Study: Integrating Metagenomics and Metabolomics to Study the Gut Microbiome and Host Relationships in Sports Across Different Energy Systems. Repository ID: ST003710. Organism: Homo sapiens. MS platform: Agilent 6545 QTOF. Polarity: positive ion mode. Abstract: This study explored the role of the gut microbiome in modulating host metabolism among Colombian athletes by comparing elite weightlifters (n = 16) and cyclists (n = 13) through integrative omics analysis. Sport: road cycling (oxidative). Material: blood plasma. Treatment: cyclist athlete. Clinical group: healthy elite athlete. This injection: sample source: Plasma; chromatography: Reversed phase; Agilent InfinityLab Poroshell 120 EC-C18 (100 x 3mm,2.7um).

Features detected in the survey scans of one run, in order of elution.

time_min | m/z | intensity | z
6.55 | 109.101 | 2.5e3 | -
6.55 | 225.132 | 1.2e3 | -
6.58 | 232.137 | 1.2e3 | -
6.62 | 97.953 | 1.2e3 | -
6.63 | 102.948 | 1.4e3 | -
6.67 | 221.190 | 3.3e3 | -
6.67 | 330.228 | 2.1e3 | -
6.70 | 375.162 | 4.9e3 | -
6.70 | 586.233 | 2.8e3 | -
6.72 | 312.217 | 5.8e3 | -
6.78 | 314.234 | 1.2e3 | -
6.80 | 302.233 | 2.3e3 | -
6.82 | 299.110 | 2.7e3 | -
6.82 | 157.050 | 1.6e3 | -
6.82 | 102.055 | 1.2e3 | -
6.90 | 270.280 | 2.2e3 | -
6.98 | 209.154 | 1.6e3 | -
7.00 | 253.195 | 5.3e3 | 1
7.00 | 505.146 | 2.3e3 | -
7.00 | 464.119 | 2.1e3 | -
7.00 | 270.198 | 2.0e3 | -
7.01 | 105.070 | 1.4e3 | -
7.08 | 315.237 | 2.5e3 | -
7.10 | 156.974 | 1.3e3 | -
7.11 | 109.101 | 2.5e3 | -
7.15 | 102.947 | 1.2e3 | -
7.16 | 198.185 | 4.5e3 | 1
7.16 | 107.086 | 1.4e3 | -
7.18 | 226.180 | 3.5e3 | -
7.18 | 151.075 | 3.1e3 | -
7.18 | 163.148 | 1.3e3 | -
7.18 | 181.159 | 1.3e3 | -
7.18 | 266.172 | 1.2e3 | -
7.20 | 255.211 | 1.9e3 | -
7.20 | 207.174 | 1.2e3 | -
7.23 | 358.260 | 2.3e3 | -
7.23 | 105.070 | 1.7e3 | -
7.23 | 165.055 | 1.5e3 | -
7.23 | 75.974 | 1.3e3 | -
7.24 | 255.159 | 3.2e3 | -
7.24 | 294.167 | 2.2e3 | -
7.29 | 283.242 | 3.3e3 | -
7.29 | 84.937 | 1.2e3 | -
7.31 | 106.992 | 2.6e3 | -
7.34 | 106.943 | 2.1e3 | -
7.36 | 398.342 | 2.1e3 | -
7.38 | 358.259 | 3.9e3 | -
7.38 | 414.301 | 1.4e3 | -
7.39 | 119.089 | 1.4e3 | -
7.41 | 777.694 | 2.8e3 | -
7.43 | 736.404 | 1.6e3 | -
7.43 | 917.925 | 1.2e3 | -
7.44 | 803.183 | 2.5e3 | -
7.44 | 827.822 | 2.3e3 | 2
7.44 | 736.175 | 1.9e3 | -
7.44 | 803.311 | 1.7e3 | -
7.44 | 828.198 | 1.7e3 | -
7.44 | 946.511 | 1.6e3 | -
7.44 | 917.633 | 1.5e3 | -
7.46 | 255.211 | 6.5e3 | 1
7.46 | 735.954 | 1.6e3 | 3
7.46 | 803.059 | 1.5e3 | -
7.46 | 117.935 | 1.2e3 | -
7.46 | 338.232 | 1.2e3 | -
7.48 | 113.963 | 2.8e3 | -
7.48 | 507.162 | 2.7e3 | -
7.48 | 346.009 | 2.1e3 | -
7.48 | 946.365 | 2.0e3 | -
7.48 | 946.222 | 1.9e3 | -
7.49 | 246.153 | 3.6e3 | -
7.49 | 828.074 | 2.3e3 | -
7.49 | 827.945 | 2.3e3 | -
7.49 | 736.067 | 2.1e3 | -
7.49 | 945.934 | 2.0e3 | -
7.51 | 946.078 | 1.9e3 | -
7.51 | 918.210 | 1.5e3 | -
7.51 | 802.935 | 1.4e3 | -
7.51 | 827.695 | 1.3e3 | -
7.53 | 804.935 | 2.6e3 | -
7.53 | 163.075 | 1.7e3 | -
7.53 | 1072.744 | 1.2e3 | -
7.54 | 737.511 | 5.5e3 | -
7.54 | 829.574 | 4.6e3 | 2
7.54 | 737.958 | 2.1e3 | -
7.54 | 512.268 | 1.9e3 | -
7.54 | 715.726 | 1.4e3 | -
7.54 | 715.501 | 1.3e3 | -
7.54 | 139.039 | 1.2e3 | -
7.56 | 829.824 | 5.8e3 | -
7.56 | 737.734 | 5.6e3 | -
7.56 | 947.937 | 5.5e3 | -
7.56 | 948.225 | 5.3e3 | -
7.56 | 737.623 | 4.5e3 | -
7.56 | 948.368 | 3.3e3 | -
7.56 | 257.226 | 3.1e3 | -
7.56 | 829.447 | 2.5e3 | 1
7.56 | 738.069 | 2.4e3 | -
7.56 | 805.060 | 1.6e3 | -
7.56 | 663.963 | 1.3e3 | -
7.57 | 299.139 | 3.8e3 | -
